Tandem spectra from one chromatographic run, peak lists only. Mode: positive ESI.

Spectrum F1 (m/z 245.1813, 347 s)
98.059|489
105.042|198
110.069|517
116.052|189
118.064|182
120.080|999
129.104|186
144.047|257
153.066|186
154.073|678

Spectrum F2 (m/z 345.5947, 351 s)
125.106|189
126.090|191
130.086|209
153.102|556
154.086|329
181.097|437
187.108|999
199.108|796
299.160|686
306.169|168

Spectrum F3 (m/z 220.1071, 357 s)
97.994|148
109.075|139
109.100|165
129.102|690
130.104|207
134.956|476
178.145|180
191.086|999
192.092|693
197.110|146

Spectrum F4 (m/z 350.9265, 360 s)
116.070|687
129.102|566
130.085|312
132.101|283
210.113|403
344.926|342
347.069|520
347.165|273
349.173|501
350.929|999

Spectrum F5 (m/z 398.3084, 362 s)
114.090|590
142.086|999
185.165|320
213.160|418
255.170|173
292.236|130
326.244|724
340.259|138
357.297|200
398.312|186

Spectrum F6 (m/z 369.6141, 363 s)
95.084|264
116.070|253
129.102|999
257.197|384
294.893|443
295.227|264
357.937|243
363.948|863
364.279|388
365.951|281

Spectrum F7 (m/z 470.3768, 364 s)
110.071|385
116.069|987
120.079|517
129.103|999
130.063|259
213.123|288
220.086|432
374.289|470
385.293|382
456.246|543

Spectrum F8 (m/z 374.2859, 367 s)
129.102|128
257.198|34
294.893|46
295.227|18
335.747|47
368.287|104
368.952|32
370.290|46
370.958|27
374.290|999

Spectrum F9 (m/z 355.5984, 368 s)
95.084|191
116.070|256
128.069|213
129.101|999
130.087|292
257.198|206
294.893|284
295.180|628
349.931|374
350.268|279

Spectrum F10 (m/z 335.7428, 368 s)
129.101|386
130.086|321
147.112|739
171.149|999
185.165|704
199.144|420
213.160|522
260.197|770
261.200|111
312.228|124

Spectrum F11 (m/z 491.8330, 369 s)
116.070|95
185.128|523
213.160|106
256.202|153
275.171|131
284.197|198
355.270|94
388.256|200
487.324|102
491.837|999

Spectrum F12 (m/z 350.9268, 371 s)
116.071|337
129.101|841
144.044|430
144.079|337
270.112|384
295.225|270
307.118|536
344.928|282
345.260|299
350.930|999

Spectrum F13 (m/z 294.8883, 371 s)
95.084|216
109.100|155
129.101|890
132.102|181
144.044|999
201.124|156
216.159|187
220.087|190
238.143|143
257.198|197

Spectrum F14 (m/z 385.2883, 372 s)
116.069|399
129.101|496
136.974|429
195.063|606
213.073|999
281.099|966
286.096|458
299.110|799
312.133|680
385.291|485

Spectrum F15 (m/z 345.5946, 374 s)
116.070|65
144.044|244
145.076|67
218.045|98
257.128|113
270.114|86
284.116|55
329.113|999
330.116|139
343.161|56

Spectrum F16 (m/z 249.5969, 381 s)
104.052|319
120.044|999
121.048|55
128.106|45
129.101|71
130.085|65
140.106|41
147.047|128
164.074|306
200.129|94

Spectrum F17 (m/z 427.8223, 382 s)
116.070|335
129.101|440
132.101|999
156.137|230
174.056|235
216.161|838
368.946|186
374.293|217
409.959|256
427.827|504

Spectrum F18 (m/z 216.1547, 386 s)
129.102|234
130.062|102
132.101|999
133.103|187
134.956|164
160.020|110
166.083|103
167.060|205
191.085|517
192.091|183

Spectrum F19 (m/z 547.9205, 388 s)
116.070|315
129.102|134
144.043|120
147.113|70
213.126|112
257.198|71
312.289|80
378.786|92
538.916|69
547.923|999

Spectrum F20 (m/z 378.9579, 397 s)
129.101|324
188.070|104
294.892|101
368.959|136
369.291|164
372.959|132
373.292|138
374.961|638
375.296|521
378.962|999

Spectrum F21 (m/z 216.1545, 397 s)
97.063|87
98.067|53
129.101|63
132.101|163
140.049|52
146.117|999
147.120|72
156.138|299
191.085|200
192.092|91

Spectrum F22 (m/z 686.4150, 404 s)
116.070|999
174.054|258
213.123|457
270.116|471
347.125|318
441.842|427
442.341|340
561.940|427
562.437|404
686.421|277

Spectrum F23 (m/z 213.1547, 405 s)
98.059|238
114.091|999
115.092|77
129.102|86
138.127|78
146.117|132
153.066|61
154.074|131
155.154|96
211.144|62

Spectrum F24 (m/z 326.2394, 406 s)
105.068|81
109.100|80
114.091|999
129.101|299
134.978|88
138.053|104
142.086|321
144.043|574
152.945|80
182.044|111

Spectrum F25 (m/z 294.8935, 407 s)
95.084|240
129.101|999
144.043|139
147.114|158
216.160|205
257.197|304
266.202|163
275.207|294
281.213|117
294.896|181

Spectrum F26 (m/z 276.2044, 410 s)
95.084|93
115.086|186
129.102|642
144.044|355
192.093|161
197.129|82
205.101|249
220.088|999
235.112|170
257.197|238

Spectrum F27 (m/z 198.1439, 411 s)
98.059|999
100.075|225
112.028|209
116.976|508
124.112|838
140.068|205
144.043|451
153.067|420
154.074|848
169.133|444

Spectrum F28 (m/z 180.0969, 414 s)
97.968|171
101.003|134
103.052|538
104.057|88
120.080|999
121.081|101
129.068|92
135.091|88
160.021|89
168.066|108

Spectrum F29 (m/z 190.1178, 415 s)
103.053|369
107.010|254
107.049|448
108.981|250
120.080|460
128.938|250
135.043|404
150.093|274
163.086|650
164.106|999

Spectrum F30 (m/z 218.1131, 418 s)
115.054|184
128.049|210
129.102|409
130.064|352
132.100|205
134.957|223
157.180|158
191.084|999
192.092|611
215.064|184

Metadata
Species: Photorhabdus or Xenorhabdus
Instrument: impact
Preparation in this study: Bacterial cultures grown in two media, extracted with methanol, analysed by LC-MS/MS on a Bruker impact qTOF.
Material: bacterial culture extract
Extract: methanol
Method: Bruker impact qTOF LC-MS/MS
Title: PhotoXeno Thai screen
MassIVE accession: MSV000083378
